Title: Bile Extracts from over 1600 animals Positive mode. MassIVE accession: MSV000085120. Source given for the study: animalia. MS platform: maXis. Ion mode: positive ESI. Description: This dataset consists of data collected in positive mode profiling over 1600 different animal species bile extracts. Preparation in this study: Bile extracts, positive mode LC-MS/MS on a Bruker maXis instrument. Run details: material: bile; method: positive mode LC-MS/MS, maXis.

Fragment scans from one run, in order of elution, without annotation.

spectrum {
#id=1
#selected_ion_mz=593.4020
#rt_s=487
Peak m/z, Height
593.4042, 100
591.3894, 23
591.2722, 3
590.4113, 3
525.3599, 6
523.3658, 5
463.3090, 5
449.2749, 3
442.3146, 3
355.0729, 7
344.9650, 4
338.1731, 3
337.1588, 5
313.2702, 4
311.2511, 4
304.0153, 3
285.1764, 3
284.9540, 3
282.1396, 4
281.1317, 22
279.1143, 3
267.1190, 4
255.1009, 3
253.1227, 4
251.0704, 5
224.1038, 3
193.1296, 4
191.1485, 4
184.0739, 8
179.1096, 3
177.1716, 3
167.0557, 5
149.1333, 4
147.1137, 6
123.0805, 4
102.0932, 3
}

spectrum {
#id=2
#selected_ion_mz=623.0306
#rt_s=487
Peak m/z, Height
623.0291, 97
621.4680, 34
621.4230, 29
620.4243, 22
619.4136, 8
558.0147, 30
541.0103, 18
540.0072, 100
539.8908, 5
478.9738, 9
477.9935, 43
475.9890, 22
457.9838, 11
455.9880, 21
415.9669, 14
413.9739, 18
413.9235, 6
395.9669, 5
394.9734, 5
393.9710, 26
391.9767, 6
373.9769, 5
371.9672, 8
354.9345, 5
353.9516, 12
352.9457, 5
351.9581, 7
333.9433, 5
331.9491, 13
329.9632, 8
313.2760, 6
311.2567, 5
291.9329, 5
289.9502, 11
287.9515, 8
269.9409, 7
}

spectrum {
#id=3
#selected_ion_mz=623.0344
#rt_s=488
Peak m/z, Height
623.0328, 77
621.4667, 38
620.4510, 10
620.4140, 9
558.0134, 31
541.0021, 10
540.0037, 100
480.0095, 4
478.9588, 5
477.9911, 39
475.9915, 22
457.9852, 8
455.9846, 26
416.9683, 4
415.9772, 13
413.9772, 17
394.9760, 6
393.9673, 26
393.9118, 4
391.9754, 5
371.9613, 5
353.9562, 8
351.9607, 7
349.9420, 4
333.9546, 4
331.9505, 8
311.2097, 3
309.1929, 5
309.1676, 5
289.9399, 6
287.9426, 4
274.9158, 4
269.9373, 4
267.9437, 4
184.0687, 4
168.0027, 4
}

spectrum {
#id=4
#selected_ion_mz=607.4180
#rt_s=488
Peak m/z, Height
607.4183, 100
605.4034, 53
537.3740, 3
464.9650, 2
339.2813, 6
325.1684, 4
314.2999, 2
313.2657, 5
311.2456, 3
299.0535, 3
293.1228, 4
270.1350, 3
269.1364, 29
268.1262, 2
267.1090, 6
267.0836, 5
267.0320, 3
262.2215, 2
261.2057, 3
249.1855, 2
239.2298, 2
239.0950, 2
235.0922, 3
222.0314, 2
200.9561, 7
184.0734, 5
184.0509, 3
166.0929, 4
165.0906, 17
137.1337, 3
123.1211, 2
121.1049, 4
109.1001, 3
109.0610, 2
104.1052, 3
95.0809, 3
}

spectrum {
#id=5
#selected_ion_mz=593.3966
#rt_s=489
Peak m/z, Height
591.3970, 100
591.2572, 9
590.4319, 7
590.3881, 10
543.4054, 7
492.2759, 7
409.3236, 7
339.2289, 7
313.2636, 15
282.1366, 7
281.1395, 38
280.1208, 10
256.1249, 9
255.0855, 10
254.1462, 7
254.1052, 8
253.1431, 15
253.1022, 32
249.0795, 7
241.1129, 7
225.1098, 10
217.1378, 10
193.0861, 8
189.1662, 11
189.1080, 11
184.0698, 10
183.1028, 7
175.1291, 6
173.0215, 7
169.0828, 6
161.1395, 9
149.1376, 7
124.0497, 7
123.0460, 8
109.1044, 8
99.0571, 6
}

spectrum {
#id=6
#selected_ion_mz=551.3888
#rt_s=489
Peak m/z, Height
551.3872, 100
549.3743, 67
548.3904, 2
548.2854, 2
519.3666, 3
341.3037, 2
340.2966, 5
339.2899, 7
285.2486, 2
269.1370, 5
267.1207, 2
217.0963, 2
214.1110, 2
213.1109, 10
213.0740, 2
211.0928, 16
211.0642, 5
210.9783, 2
198.0922, 2
189.0601, 2
184.0748, 5
181.0843, 5
176.0782, 2
171.0909, 2
167.0777, 2
151.0776, 2
120.0592, 2
113.0999, 2
111.0683, 2
109.0002, 2
107.0827, 2
}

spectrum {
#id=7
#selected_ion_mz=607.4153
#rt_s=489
Peak m/z, Height
607.4146, 100
605.3981, 44
605.3218, 6
549.3678, 2
339.2863, 9
325.2324, 4
325.1566, 3
319.3038, 2
313.2711, 4
311.2560, 6
307.2242, 4
297.1734, 3
295.1591, 3
293.1384, 3
277.1605, 3
270.1254, 3
269.1342, 21
268.1209, 5
267.1212, 10
263.1687, 6
263.1404, 3
239.0813, 3
217.1560, 2
200.9541, 5
193.1546, 3
191.0573, 2
189.1583, 3
184.0741, 15
175.1069, 3
165.0944, 9
161.1356, 3
159.1097, 3
158.0472, 2
157.0571, 3
153.0406, 3
109.0691, 2
}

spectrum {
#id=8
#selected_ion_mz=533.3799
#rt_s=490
Peak m/z, Height
533.3808, 100
531.3649, 7
475.3398, 8
339.2870, 12
283.2243, 5
280.1508, 5
247.0501, 5
242.9403, 5
221.1184, 6
197.0797, 8
195.0995, 11
192.9879, 5
185.1171, 5
}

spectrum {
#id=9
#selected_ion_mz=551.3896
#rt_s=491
Peak m/z, Height
551.3951, 100
549.3770, 44
546.2449, 5
521.3922, 5
339.2878, 12
282.2732, 5
267.1599, 4
258.1198, 6
239.1271, 5
212.0964, 7
211.1003, 13
211.0660, 7
205.1539, 5
181.0851, 5
147.1122, 4
135.1143, 4
123.0810, 5
121.0502, 5
}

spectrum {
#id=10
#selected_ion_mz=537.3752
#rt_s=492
Peak m/z, Height
537.3732, 100
535.3640, 17
535.2322, 2
519.3920, 2
503.2574, 2
335.2501, 3
314.2742, 3
313.2696, 10
311.2852, 1
283.1466, 3
282.1462, 1
281.1424, 3
281.1100, 2
278.1470, 2
267.1185, 2
264.2707, 2
259.1553, 2
257.2368, 3
256.2703, 2
234.1369, 1
227.1257, 3
226.0911, 2
225.1091, 28
200.9418, 1
195.1000, 2
179.1804, 2
148.0065, 2
147.9900, 2
133.0716, 2
131.0799, 2
95.0769, 2
}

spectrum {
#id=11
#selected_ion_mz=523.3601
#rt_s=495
Peak m/z, Height
523.3607, 100
521.3745, 13
521.3290, 10
504.2789, 5
486.2313, 7
252.8758, 7
201.1914, 7
184.8858, 9
184.0705, 7
183.0620, 9
183.0435, 7
163.1528, 5
148.0069, 15
107.0939, 7
98.9814, 6
}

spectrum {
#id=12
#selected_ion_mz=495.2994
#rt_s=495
Peak m/z, Height
495.2977, 100
493.3891, 8
355.0273, 4
287.9322, 4
285.2755, 6
270.3239, 4
268.2481, 6
258.1729, 4
184.0731, 20
177.1632, 8
158.9574, 4
137.0921, 5
135.1216, 5
107.0892, 5
95.0840, 5
}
